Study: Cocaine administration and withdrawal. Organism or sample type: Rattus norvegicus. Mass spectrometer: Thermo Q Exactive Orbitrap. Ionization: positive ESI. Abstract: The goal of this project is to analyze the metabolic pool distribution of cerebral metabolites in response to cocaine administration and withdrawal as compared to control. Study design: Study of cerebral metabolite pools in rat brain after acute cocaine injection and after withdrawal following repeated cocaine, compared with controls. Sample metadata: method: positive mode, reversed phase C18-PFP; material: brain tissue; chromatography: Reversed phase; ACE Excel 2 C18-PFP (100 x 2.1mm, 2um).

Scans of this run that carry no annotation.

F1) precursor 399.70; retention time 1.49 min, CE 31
164.06, 514
237.22, 432
250.34, 442
267.52, 374
268.19, 490
304.32, 339
331.31, 341
354.02, 348
356.37, 434
368.06, 1000
381.16, 451
382.15, 966
383.31, 573
384.97, 402

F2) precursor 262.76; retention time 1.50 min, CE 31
131.09, 183
132.11, 151
148.21, 105
149.10, 132
172.98, 494
186.37, 111
187.12, 435
204.11, 410
216.00, 609
216.98, 395
218.07, 223
230.93, 1000
243.93, 560
245.02, 255

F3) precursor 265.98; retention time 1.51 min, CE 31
132.07, 842
135.17, 370
150.01, 115
176.18, 74
190.22, 61
191.06, 1000
192.04, 189
219.00, 392
220.08, 67
229.18, 83
233.98, 111
247.01, 241
248.06, 130
251.07, 283

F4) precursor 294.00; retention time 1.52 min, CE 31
276.14, 1000

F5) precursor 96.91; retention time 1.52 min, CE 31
55.24, 578
67.13, 323
69.14, 1000
79.19, 393

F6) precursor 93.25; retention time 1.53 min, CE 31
57.14, 488
75.04, 1000
93.10, 140

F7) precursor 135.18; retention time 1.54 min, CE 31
89.15, 1000

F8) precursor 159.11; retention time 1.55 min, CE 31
99.16, 1000
100.11, 667
117.15, 110
140.60, 39
141.22, 162

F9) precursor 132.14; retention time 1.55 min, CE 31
86.13, 1000

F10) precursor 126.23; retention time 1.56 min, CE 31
109.06, 1000

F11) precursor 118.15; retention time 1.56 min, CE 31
72.11, 1000
100.03, 30

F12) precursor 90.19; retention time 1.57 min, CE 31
60.34, 54
61.86, 634
72.12, 1000
73.19, 35

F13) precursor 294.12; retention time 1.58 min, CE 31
276.17, 1000

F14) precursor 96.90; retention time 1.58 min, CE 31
55.15, 251
67.22, 69
69.13, 780
79.08, 1000

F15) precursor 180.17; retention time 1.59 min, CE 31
110.07, 213
133.09, 254
134.16, 396
135.07, 392
137.13, 1000
138.18, 136
149.16, 39
150.75, 38
152.04, 104
161.05, 67
162.20, 430
163.18, 694
165.15, 88
180.09, 598

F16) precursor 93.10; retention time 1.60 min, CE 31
57.15, 123
75.14, 1000

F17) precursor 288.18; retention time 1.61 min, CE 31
270.16, 1000

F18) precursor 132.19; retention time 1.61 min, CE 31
86.26, 1000

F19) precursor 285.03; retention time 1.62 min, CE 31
153.05, 1000

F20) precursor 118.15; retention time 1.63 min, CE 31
72.11, 1000

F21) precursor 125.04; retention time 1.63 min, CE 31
68.09, 91
69.11, 527
79.16, 54
81.08, 235
82.12, 175
83.02, 71
93.06, 38
95.19, 31
96.09, 86
97.13, 302
106.05, 63
107.07, 1000
108.15, 65
125.15, 139

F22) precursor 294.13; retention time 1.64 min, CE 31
276.13, 1000

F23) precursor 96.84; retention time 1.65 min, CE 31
55.14, 438
68.61, 162
69.22, 803
79.17, 1000

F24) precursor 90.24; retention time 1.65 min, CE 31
58.11, 26
58.98, 21
59.98, 32
60.95, 83
61.95, 576
71.11, 25
72.13, 1000
73.10, 40
90.16, 22

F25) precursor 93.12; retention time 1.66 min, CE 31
57.15, 118
75.01, 1000

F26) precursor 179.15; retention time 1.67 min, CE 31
132.01, 32
133.03, 151
134.07, 28
136.88, 29
146.15, 33
147.07, 71
150.00, 73
151.12, 135
160.03, 47
161.19, 105
162.11, 1000
163.07, 114
179.23, 131

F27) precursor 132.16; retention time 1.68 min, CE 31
86.17, 1000

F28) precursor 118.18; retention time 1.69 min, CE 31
72.11, 1000
100.16, 21

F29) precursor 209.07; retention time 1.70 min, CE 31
192.16, 1000

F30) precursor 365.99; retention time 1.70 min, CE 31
236.08, 1000
347.07, 33
348.14, 113

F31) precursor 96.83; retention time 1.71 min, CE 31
55.10, 1000
68.32, 178
69.00, 535
79.30, 525
97.14, 189

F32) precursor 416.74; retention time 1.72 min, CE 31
146.21, 24
192.02, 242
209.06, 1000
399.17, 25
400.07, 23

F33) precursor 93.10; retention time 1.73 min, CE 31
57.19, 132
75.13, 1000

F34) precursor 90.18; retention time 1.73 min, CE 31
61.15, 115
62.05, 397
72.14, 1000
73.19, 50

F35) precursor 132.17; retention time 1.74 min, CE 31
86.15, 1000

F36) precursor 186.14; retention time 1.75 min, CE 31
110.04, 567
111.05, 87
123.10, 214
139.13, 163
140.16, 140
143.04, 80
149.23, 115
151.08, 99
157.11, 189
158.16, 158
167.02, 1000
168.21, 573
169.02, 930
170.09, 325

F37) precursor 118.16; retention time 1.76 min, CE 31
72.08, 1000

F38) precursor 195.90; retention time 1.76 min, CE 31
89.16, 64
133.09, 63
137.18, 28
149.14, 135
150.24, 23
151.06, 33
154.15, 124
163.91, 494
177.26, 74
178.07, 1000
179.06, 111

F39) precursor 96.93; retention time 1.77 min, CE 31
55.16, 233
67.03, 57
68.18, 45
69.09, 637
79.09, 1000
97.12, 46

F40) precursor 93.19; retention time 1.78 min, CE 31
57.06, 124
75.04, 1000

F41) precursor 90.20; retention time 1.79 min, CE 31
60.89, 100
62.05, 376
72.06, 1000

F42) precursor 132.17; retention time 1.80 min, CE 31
86.15, 1000

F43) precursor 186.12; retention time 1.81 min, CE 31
110.15, 101
123.19, 52
134.09, 1000
135.02, 66
139.12, 41
140.14, 39
151.24, 23
157.07, 43
167.06, 217
168.21, 137
169.08, 185
170.00, 78

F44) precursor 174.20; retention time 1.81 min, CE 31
127.23, 234
128.16, 1000
157.18, 31

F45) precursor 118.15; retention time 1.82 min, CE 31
72.12, 1000

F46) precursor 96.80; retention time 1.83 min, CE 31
55.27, 147
67.04, 366
68.21, 283
69.07, 1000
79.06, 136

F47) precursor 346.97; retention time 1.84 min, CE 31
128.25, 41
174.26, 1000

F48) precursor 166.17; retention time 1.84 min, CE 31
120.15, 1000
149.01, 25

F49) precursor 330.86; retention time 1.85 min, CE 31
120.11, 64
166.06, 1000

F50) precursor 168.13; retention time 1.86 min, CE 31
120.20, 229
121.12, 1000
122.17, 53
150.03, 55

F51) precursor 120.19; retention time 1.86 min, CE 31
72.06, 45
73.12, 70
74.14, 94
79.06, 18
91.10, 34
93.08, 666
94.12, 118
102.27, 104
103.18, 304
104.11, 76
120.13, 1000

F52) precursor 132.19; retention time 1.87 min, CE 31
86.21, 144
89.06, 74
102.17, 36
103.12, 300
104.08, 1000
105.12, 55
113.59, 41
114.20, 50

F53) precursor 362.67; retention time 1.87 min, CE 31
166.16, 62
194.16, 54
195.25, 20
316.13, 43
344.13, 1000
345.05, 67

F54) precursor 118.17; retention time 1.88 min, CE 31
72.10, 1000

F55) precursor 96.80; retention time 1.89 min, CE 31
55.12, 301
67.06, 36
69.05, 689
79.12, 1000

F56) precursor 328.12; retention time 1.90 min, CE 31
310.13, 1000

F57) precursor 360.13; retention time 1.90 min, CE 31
124.05, 38
180.09, 47
198.10, 1000

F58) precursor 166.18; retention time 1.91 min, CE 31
120.11, 1000
121.20, 21
149.09, 54

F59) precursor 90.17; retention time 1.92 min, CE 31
58.13, 30
60.45, 36
61.06, 121
61.97, 658
72.05, 1000
73.22, 35
90.10, 23

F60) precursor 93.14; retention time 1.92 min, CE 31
57.15, 142
75.09, 1000

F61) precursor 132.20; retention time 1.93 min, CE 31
86.17, 1000

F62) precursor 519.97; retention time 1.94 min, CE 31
196.14, 1000
357.98, 175

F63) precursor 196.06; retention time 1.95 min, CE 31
70.17, 26
89.07, 105
121.04, 809
133.12, 107
140.17, 50
151.07, 27
164.02, 583
168.07, 1000
169.18, 79
177.07, 58
178.04, 37
181.07, 136
182.05, 20
196.17, 45

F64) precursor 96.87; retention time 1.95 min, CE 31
55.18, 305
67.15, 118
69.01, 1000
79.16, 802
90.04, 44

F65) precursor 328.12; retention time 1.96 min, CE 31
310.14, 1000

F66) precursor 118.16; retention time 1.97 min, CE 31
72.09, 1000

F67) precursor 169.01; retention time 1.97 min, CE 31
107.21, 89
109.21, 37
114.13, 26
122.22, 23
123.10, 151
124.10, 51
126.25, 22
137.00, 201
140.13, 35
141.15, 358
142.21, 85
150.25, 110
151.09, 1000
152.06, 41

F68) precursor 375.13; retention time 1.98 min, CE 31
340.13, 703
357.19, 250
358.03, 1000

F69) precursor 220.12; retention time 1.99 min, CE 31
72.14, 21
90.04, 391
116.11, 39
174.17, 40
184.08, 229
202.07, 1000

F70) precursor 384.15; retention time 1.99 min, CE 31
252.08, 1000
253.17, 62

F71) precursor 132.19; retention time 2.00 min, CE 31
86.13, 1000

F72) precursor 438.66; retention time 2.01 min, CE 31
196.12, 499
223.17, 875
276.01, 433
363.00, 409
373.32, 432
378.77, 177
395.26, 198
407.77, 172
410.01, 307
420.21, 495
421.21, 1000
427.14, 292
429.23, 200
430.03, 197

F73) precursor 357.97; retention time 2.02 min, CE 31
137.14, 37
154.13, 31
196.09, 1000
340.10, 191

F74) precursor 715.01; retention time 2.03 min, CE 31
357.95, 1000
519.99, 31
552.84, 36
626.13, 25
665.57, 26
693.51, 28

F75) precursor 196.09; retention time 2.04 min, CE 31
137.06, 460
154.07, 1000
163.92, 90
179.07, 58

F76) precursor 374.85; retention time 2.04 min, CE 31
157.28, 93
185.10, 136
207.15, 74
221.19, 116
222.60, 71
280.23, 71
289.37, 80
303.34, 79
326.19, 74
336.24, 67
340.17, 569
356.15, 290
357.34, 618
358.15, 1000

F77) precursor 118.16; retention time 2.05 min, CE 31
72.12, 1000

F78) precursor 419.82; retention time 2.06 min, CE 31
135.14, 29
152.10, 280
196.14, 83
223.12, 1000
224.12, 103
267.14, 33
357.98, 70
384.45, 66
401.10, 952
402.06, 69
402.76, 29
403.39, 41
407.20, 106
412.73, 40

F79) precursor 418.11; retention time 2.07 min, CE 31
384.24, 31
387.92, 21
400.07, 1000
407.11, 27

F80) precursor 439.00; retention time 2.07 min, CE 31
135.10, 24
152.10, 285
153.14, 23
223.09, 1000
224.14, 114
355.73, 42
360.87, 31
419.43, 34

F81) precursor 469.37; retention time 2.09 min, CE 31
156.11, 45
157.09, 750
158.24, 84
185.01, 1000
186.12, 72
256.15, 156
391.22, 46
405.15, 46
419.14, 60
423.40, 49
448.16, 161
450.17, 105
451.65, 273
454.00, 66

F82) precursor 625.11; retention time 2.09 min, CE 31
256.11, 79
391.15, 73
419.18, 130
503.44, 650
504.38, 100
540.15, 167
557.96, 70
563.89, 1000
572.17, 215
579.53, 112
601.45, 71
607.49, 317
609.91, 85
613.34, 86

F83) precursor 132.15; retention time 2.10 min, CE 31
86.14, 1000

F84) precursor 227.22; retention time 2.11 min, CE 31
100.15, 61
117.12, 21
209.15, 1000
210.14, 34

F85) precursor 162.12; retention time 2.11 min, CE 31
105.11, 143
116.10, 246
117.08, 712
118.26, 206
119.21, 160
130.01, 516
132.05, 450
133.15, 282
134.19, 250
135.20, 186
143.07, 422
144.09, 649
145.13, 1000
162.01, 637

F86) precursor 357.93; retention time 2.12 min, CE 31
196.15, 1000
209.08, 65
269.09, 136
270.18, 62
271.16, 58
298.19, 96
311.25, 68
312.14, 65
326.02, 109
339.34, 101
340.18, 171
341.24, 56
347.95, 68
348.81, 57

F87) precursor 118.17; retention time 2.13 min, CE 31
72.13, 1000

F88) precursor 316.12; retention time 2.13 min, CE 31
270.12, 1000
271.14, 143

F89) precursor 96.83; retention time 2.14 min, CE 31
55.07, 317
67.11, 181
69.07, 936
79.15, 1000
97.08, 60

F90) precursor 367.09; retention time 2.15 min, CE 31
229.16, 128
271.09, 35
331.14, 112
349.12, 1000

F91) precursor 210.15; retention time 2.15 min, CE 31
191.17, 214
192.15, 1000
193.14, 353
